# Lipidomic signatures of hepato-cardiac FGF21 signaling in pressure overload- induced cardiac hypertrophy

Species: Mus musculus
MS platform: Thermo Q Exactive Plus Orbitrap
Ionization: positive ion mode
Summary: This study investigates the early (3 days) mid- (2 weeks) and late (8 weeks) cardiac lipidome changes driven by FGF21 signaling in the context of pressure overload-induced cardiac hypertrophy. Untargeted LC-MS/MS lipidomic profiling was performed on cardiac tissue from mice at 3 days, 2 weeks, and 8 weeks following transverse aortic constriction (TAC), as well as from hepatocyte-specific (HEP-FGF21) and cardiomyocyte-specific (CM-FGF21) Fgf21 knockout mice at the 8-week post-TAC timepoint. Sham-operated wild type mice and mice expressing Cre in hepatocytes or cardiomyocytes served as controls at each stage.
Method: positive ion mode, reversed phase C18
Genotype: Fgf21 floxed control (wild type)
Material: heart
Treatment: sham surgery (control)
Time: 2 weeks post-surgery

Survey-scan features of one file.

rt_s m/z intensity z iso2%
85 672.5255 6.7e4 - -
86 724.4100 1.4e6 1 9
86 637.3051 1.1e6 1 -
86 738.4256 9.9e5 1 9
86 696.3785 8.3e5 1 -
86 480.3445 6.3e5 1 -
86 681.3426 2.8e5 - -
86 710.3941 2.5e5 1 -
86 695.3581 1.7e5 - -
86 790.5306 7.6e4 - -
87 452.3729 1.2e6 1 -
87 319.2838 1.2e5 - -
87 336.3101 1.2e5 - -
87 364.3406 1.0e5 - -
87 628.4992 7.8e4 - -
87 483.4081 6.9e4 - -
88 510.3995 1.4e5 - -
89 520.3399 7.1e5 1 25
90 482.3604 9.6e5 1 -
90 412.3783 8.2e5 1 -
90 746.5049 1.2e5 1 -
90 532.3375 1.1e5 - -
90 348.3256 7.6e4 - -
91 414.3576 1.1e6 1 -
91 438.2978 1.0e6 1 -
91 466.3738 1.6e5 - -
91 486.3942 1.5e5 - -
91 420.3316 1.0e5 - -
91 280.2631 7.1e4 - -
91 448.3631 6.6e4 - -
92 660.4236 9.9e4 1 -
93 286.3100 2.8e5 1 -
93 356.3521 2.2e5 - -
93 702.4792 1.7e5 1 -
93 422.3475 1.5e5 - -
93 450.3788 1.1e5 - -
93 527.4350 6.7e4 - -
93 708.9535 3.7e5 2 -
93 476.3140 3.7e5 1 29
93 508.3765 1.1e5 - -
93 504.3449 7.8e4 - -
94 468.3087 7.8e4 - -
95 482.4053 2.6e5 - -
96 464.3137 4.8e5 1 -
97 658.4530 2.0e5 1 -
97 354.3364 9.0e4 - -
98 438.3790 2.6e5 1 64
98 650.4397 1.9e5 1 -
98 389.3970 2.3e5 - -
98 664.4192 1.3e5 1 -
98 760.5784 7.8e4 - -
98 686.4394 6.6e4 - -
98 372.3834 6.6e4 - -
99 710.4433 1.9e5 3 -
99 432.2877 1.7e5 1 29
99 533.0840 1.1e5 2 -
99 533.3348 1.0e5 - -
99 421.4154 7.5e4 - -
99 1065.1616 7.0e4 2 -
100 394.3527 1.5e5 - -
100 422.3840 9.4e4 - -
101 716.5525 1.1e5 1 -
101 614.4270 2.0e5 1 -
102 300.2895 3.0e5 1 -
103 672.5261 1.5e5 1 -
103 382.3677 1.3e5 - -
103 704.4500 9.0e4 1 -
104 350.3263 8.9e4 - -
104 358.3674 8.4e4 - -
104 378.3575 7.0e4 - -
104 452.3732 2.5e5 1 -
104 312.3619 1.9e5 - -
104 698.4390 1.1e5 1 -
104 774.5935 6.7e4 - -
105 628.4990 2.2e5 1 -
105 184.0720 8.1e4 - -
106 608.3915 6.9e5 1 8
106 570.3992 1.5e5 - -
106 450.3777 1.1e5 - -
106 427.3023 7.9e4 - -
106 506.3478 6.7e4 - -
107 582.4231 1.4e6 1 5
107 388.3928 1.2e6 1 5
107 1047.7335 9.5e5 1 18
107 562.3259 7.5e5 1 11
107 1069.7156 4.9e5 1 -
107 543.3433 2.4e5 2 -
107 184.0730 2.1e5 - -
107 506.3599 2.1e5 1 -
107 592.3444 1.9e5 1 -
107 627.4694 1.6e5 - -
107 553.3303 1.5e5 - -
107 626.2949 1.3e5 - -
107 535.3539 1.2e5 2 -
107 552.8295 1.2e5 - -
107 634.4068 1.1e5 - -
107 568.4080 1.1e5 - -
107 631.3296 1.1e5 1 -
107 730.5666 9.1e4 - -
107 1198.5864 8.5e4 - -
107 614.3272 8.4e4 - -
107 387.3095 7.2e4 - -
108 608.3226 2.8e5 1 -
108 584.4718 2.5e5 1 -
108 326.3046 2.4e5 1 -
108 195.1226 2.1e5 - -
108 627.2926 2.1e5 1 -
108 614.3399 1.7e5 1 -
108 622.4072 1.5e5 1 -
108 617.2642 1.2e5 - -
108 649.2745 9.0e4 - -
110 354.3359 1.9e5 1 -
110 287.2362 1.8e5 1 -
110 369.3832 1.4e5 - -
110 399.3940 1.3e5 - -
110 261.2282 1.2e5 - -
110 644.3192 7.0e4 - -
110 550.3859 9.8e5 1 -
110 540.4460 2.7e5 1 -
110 362.2682 1.4e5 - -
110 723.5299 1.1e5 - -
110 648.4228 1.0e5 - -
110 686.5411 9.7e4 - -
110 336.3252 9.3e4 - -
111 767.5565 2.9e5 - -
111 371.1007 2.4e5 - -
111 566.3456 1.6e5 1 -
111 384.2815 1.5e5 - -
112 430.3883 9.1e5 1 -
112 554.1757 3.3e5 1 -
112 582.2069 2.8e5 1 -
112 700.4543 7.4e4 - -
113 504.3063 3.7e5 1 -
113 496.4207 2.6e5 1 -
113 400.3783 1.7e5 - -
113 526.2876 1.2e5 - -
113 642.5151 1.2e5 - -
113 472.3997 1.0e5 - -
113 660.4232 6.9e4 - -
114 440.4097 4.9e5 1 -
115 396.3835 1.5e5 - -
116 370.3678 4.3e5 1 -
116 211.1935 1.4e5 - -
116 598.4895 1.3e5 - -
117 452.3948 2.5e5 1 -
117 438.3942 7.5e4 - -
118 282.2790 4.3e5 1 -
118 767.5578 4.0e5 1 -
118 298.3467 1.2e5 - -
119 674.4396 1.1e5 1 -
120 408.3685 1.6e5 - -
120 554.4634 1.3e5 - -
120 300.2013 1.3e5 - -
120 425.2224 1.2e5 - -
120 650.4398 8.6e4 - -
120 437.1937 8.3e4 - -
121 691.5303 9.5e5 1 -
121 727.6014 7.7e5 1 -
121 415.2370 6.9e5 1 -
121 713.5856 5.1e5 1 -
121 399.2592 4.0e5 1 14
121 353.2662 3.5e5 1 -
121 745.5145 2.6e5 1 -
121 313.2735 2.6e5 1 -
121 331.2844 2.4e5 - -
121 690.5335 1.9e5 - -
121 726.6047 1.6e5 - -
121 714.6060 1.3e5 1 -
121 483.2246 1.3e5 - -
121 686.5737 1.2e5 - -
121 714.4735 1.1e5 - -
121 494.3626 8.3e4 - -
121 852.5394 7.6e4 - -
121 533.2805 7.5e4 - -
121 686.4398 7.3e4 - -
122 195.1228 1.7e5 - -
122 472.3809 7.1e4 - -
122 408.2591 6.8e4 - -
123 582.4582 7.1e4 - -
124 444.3796 7.7e4 - -
124 430.3641 7.6e4 - -
124 686.5419 7.1e4 - -
125 431.3845 2.3e5 1 -
125 510.4369 1.1e5 - -
125 364.3419 8.5e4 - -
125 445.4001 7.7e4 - -
125 392.3730 7.0e4 - -
125 584.3952 2.3e5 1 -
126 538.4317 9.3e4 - -
127 546.3713 3.4e5 1 -
127 560.3869 2.6e5 1 -
127 459.2656 1.5e5 - -
127 488.4099 1.0e5 1 -
127 850.5426 9.9e4 2 -
127 504.3243 9.3e4 - -
127 642.5155 8.6e4 - -
127 604.1293 8.9e4 - -
128 195.1228 1.7e5 - -
128 854.5550 7.3e4 1 -
129 466.4094 1.4e5 - -
